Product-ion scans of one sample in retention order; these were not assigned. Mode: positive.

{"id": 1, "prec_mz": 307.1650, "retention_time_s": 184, "mz_array": [136.0749, 138.0908, 142.0639, 146.0586, 164.0700, 180.1010, 188.0709, 261.1018, 262.1054, 263.1112], "intensity_array": [5, 4, 4, 3, 6, 10, 2, 100, 19, 2]}

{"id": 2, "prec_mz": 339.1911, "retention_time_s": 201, "mz_array": [124.0741, 126.0902, 136.0748, 137.0778, 164.0699, 165.0724, 180.1003, 182.0804], "intensity_array": [2, 3, 37, 3, 100, 9, 3, 20]}

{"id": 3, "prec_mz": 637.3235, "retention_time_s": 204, "mz_array": [343.1654, 344.1729, 345.1761, 346.1789, 468.2496, 469.2576, 470.2616, 512.2391, 513.2432, 637.3233], "intensity_array": [48, 100, 21, 3, 2, 20, 7, 14, 4, 42]}

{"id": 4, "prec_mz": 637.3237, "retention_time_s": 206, "mz_array": [180.1013, 343.1650, 344.1728, 345.1761, 346.1791, 468.2491, 469.2577, 470.2613, 512.2391, 513.2426, 635.3071, 637.3232], "intensity_array": [3, 44, 100, 21, 2, 3, 19, 7, 13, 5, 2, 42]}

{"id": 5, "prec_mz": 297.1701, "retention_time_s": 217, "mz_array": [83.0854, 110.0592, 120.0790, 121.0874, 124.0746, 125.0811, 126.0900, 136.0749, 152.0696, 164.0693, 166.0852, 178.0846, 180.1021, 210.1153, 211.1227, 212.1297, 213.1341, 224.1324, 225.1371, 226.1430, 269.1288, 270.1363, 271.1425, 272.1498, 283.1440, 284.1490, 285.1590, 286.1628], "intensity_array": [25, 18, 9, 8, 32, 15, 32, 28, 9, 38, 22, 10, 15, 8, 47, 30, 9, 10, 24, 11, 14, 19, 33, 13, 22, 9, 100, 22]}

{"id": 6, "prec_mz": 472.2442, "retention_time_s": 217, "mz_array": [124.0743, 168.0644, 168.1009, 180.1010, 181.1040, 303.1702, 304.1735, 347.1600, 348.1624], "intensity_array": [5, 7, 5, 100, 11, 14, 3, 20, 4]}

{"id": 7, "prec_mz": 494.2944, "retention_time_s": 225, "mz_array": [180.1014, 184.0723, 367.1296, 396.3267, 397.3294, 398.3351, 414.3371, 415.3398, 416.3459, 494.2938], "intensity_array": [8, 3, 2, 53, 17, 3, 100, 30, 6, 16]}

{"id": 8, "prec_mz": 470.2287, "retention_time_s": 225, "mz_array": [168.1006, 180.1008, 317.1499, 327.1348, 345.1445, 346.1479, 347.1544], "intensity_array": [2, 16, 2, 2, 100, 21, 4]}

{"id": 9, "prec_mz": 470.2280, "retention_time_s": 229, "mz_array": [157.0611, 180.1011, 287.1390, 327.1353, 329.1487, 330.1330, 345.1444, 346.1476, 347.1046, 347.1585, 412.2222], "intensity_array": [3, 11, 8, 2, 3, 3, 100, 21, 4, 11, 3]}

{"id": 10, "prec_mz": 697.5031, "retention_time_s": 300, "mz_array": [307.2251, 308.2287, 411.2509, 412.2539, 413.2670, 414.2703, 415.2746], "intensity_array": [24, 5, 26, 8, 100, 27, 4]}

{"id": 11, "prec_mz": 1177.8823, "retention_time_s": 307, "mz_array": [339.2686, 357.2793, 358.2827, 359.2856, 375.2900, 376.2933, 767.5825, 785.5931, 786.5968], "intensity_array": [5, 100, 26, 3, 19, 5, 2, 13, 6]}

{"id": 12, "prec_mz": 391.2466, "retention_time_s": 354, "mz_array": [81.0692, 86.0956, 95.0849, 105.0680, 107.0838, 119.0842, 121.0997, 133.0998, 161.1324, 179.1026, 189.1637, 207.0289, 223.0639, 225.0412, 226.0439, 281.0551, 299.0658, 317.2484, 331.2273, 332.2313, 345.2427, 349.1479, 351.1626, 357.2817, 369.1679, 389.2649, 389.3148, 391.2462], "intensity_array": [5, 3, 9, 4, 4, 6, 5, 4, 5, 4, 3, 5, 6, 9, 4, 4, 3, 7, 10, 4, 3, 3, 8, 4, 6, 3, 4, 100]}

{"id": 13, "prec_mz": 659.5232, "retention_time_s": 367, "mz_array": [321.2404, 322.2436, 323.2554, 324.2593, 359.2561, 360.2596, 361.2652], "intensity_array": [32, 7, 11, 2, 100, 24, 4]}

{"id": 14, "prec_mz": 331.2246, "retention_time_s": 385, "mz_array": [81.0681, 93.0682, 95.0838, 107.0865, 109.1005, 121.1006, 131.0839, 331.2253], "intensity_array": [9, 7, 6, 7, 13, 7, 5, 100]}

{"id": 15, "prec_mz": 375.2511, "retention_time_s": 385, "mz_array": [79.0544, 91.0537, 95.0483, 95.0854, 109.1011, 113.0592, 120.0798, 121.0643, 125.0213, 133.1019, 149.0953, 175.1482, 375.2522], "intensity_array": [6, 11, 5, 7, 5, 9, 15, 5, 6, 6, 5, 5, 100]}

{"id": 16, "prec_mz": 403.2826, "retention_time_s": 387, "mz_array": [83.0875, 95.0473, 151.0742, 159.1208, 335.2527, 400.3079, 401.1924, 401.2664, 401.3176, 403.2849], "intensity_array": [4, 4, 39, 6, 5, 12, 5, 26, 13, 100]}

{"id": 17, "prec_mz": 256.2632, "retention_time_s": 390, "mz_array": [116.1056, 152.0613, 165.0712, 167.0847, 168.0912, 172.1717, 256.2644], "intensity_array": [5, 22, 15, 72, 8, 7, 100]}

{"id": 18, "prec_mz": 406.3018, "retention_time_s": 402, "mz_array": [135.1136, 344.2639, 345.2739, 403.2812, 404.2871, 406.3025], "intensity_array": [3, 4, 3, 36, 67, 100]}

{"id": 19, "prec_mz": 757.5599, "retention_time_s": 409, "mz_array": [125.0198, 377.2666, 378.2698, 379.2753, 401.2674, 403.2822, 404.2853, 405.2907], "intensity_array": [3, 77, 20, 3, 2, 100, 25, 5]}

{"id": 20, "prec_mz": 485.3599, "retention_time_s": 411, "mz_array": [123.0410, 175.0336, 482.3690, 483.3095, 483.3801, 485.3614], "intensity_array": [1, 1, 2, 1, 11, 100]}

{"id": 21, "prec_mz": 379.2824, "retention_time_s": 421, "mz_array": [95.0865, 113.0582, 125.0182, 174.9887, 181.0253, 181.0482, 185.0121, 191.0670, 195.0687, 195.0922, 209.0767, 237.1105, 297.2796, 319.1506, 377.1943, 377.2679, 379.2821], "intensity_array": [5, 3, 3, 5, 3, 5, 4, 4, 3, 3, 7, 5, 4, 4, 4, 20, 100]}

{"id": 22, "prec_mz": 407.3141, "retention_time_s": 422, "mz_array": [93.0701, 123.0405, 135.1138, 201.1637, 209.0827, 223.0967, 237.1132, 360.3215, 361.3340, 389.1910, 405.3002, 407.3140], "intensity_array": [2, 2, 2, 2, 2, 2, 3, 4, 2, 2, 32, 100]}

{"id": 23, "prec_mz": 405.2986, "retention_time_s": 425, "mz_array": [97.0984, 113.0612, 125.0199, 195.0952, 323.2983, 403.2809, 405.2988], "intensity_array": [1, 1, 5, 1, 1, 6, 100]}

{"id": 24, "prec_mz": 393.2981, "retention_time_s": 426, "mz_array": [86.0945, 132.1005, 149.1320, 207.0963, 305.2457, 327.2257, 391.2114, 391.2522, 393.2977], "intensity_array": [7, 7, 5, 4, 9, 15, 7, 8, 100]}

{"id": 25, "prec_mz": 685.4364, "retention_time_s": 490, "mz_array": [158.9612, 216.9185, 226.9513, 343.2142, 345.2400, 346.2382, 625.4218, 683.4465, 683.5215, 683.6162, 685.4370], "intensity_array": [1, 1, 1, 1, 2, 1, 1, 1, 1, 1, 100]}

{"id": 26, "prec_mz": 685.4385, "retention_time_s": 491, "mz_array": [158.9617, 216.9227, 226.9535, 345.2395, 683.4567, 683.6041, 685.4371], "intensity_array": [1, 1, 1, 1, 1, 1, 100]}

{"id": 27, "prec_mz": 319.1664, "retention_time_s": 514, "mz_array": [184.8898, 213.1138, 237.1182, 238.1041, 319.1680], "intensity_array": [15, 20, 5, 4, 100]}

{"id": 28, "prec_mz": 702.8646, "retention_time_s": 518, "mz_array": [90.9769, 158.9639, 226.9516, 227.9553, 228.9547, 294.9389, 362.9286, 430.9164], "intensity_array": [4, 26, 100, 3, 2, 4, 12, 6]}

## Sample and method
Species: Homo sapiens
Acquired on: maXis
Preparation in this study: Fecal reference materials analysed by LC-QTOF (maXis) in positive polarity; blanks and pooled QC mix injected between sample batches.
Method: positive polarity, maXis Q-TOF
Material: homogenized human fecal material
Project: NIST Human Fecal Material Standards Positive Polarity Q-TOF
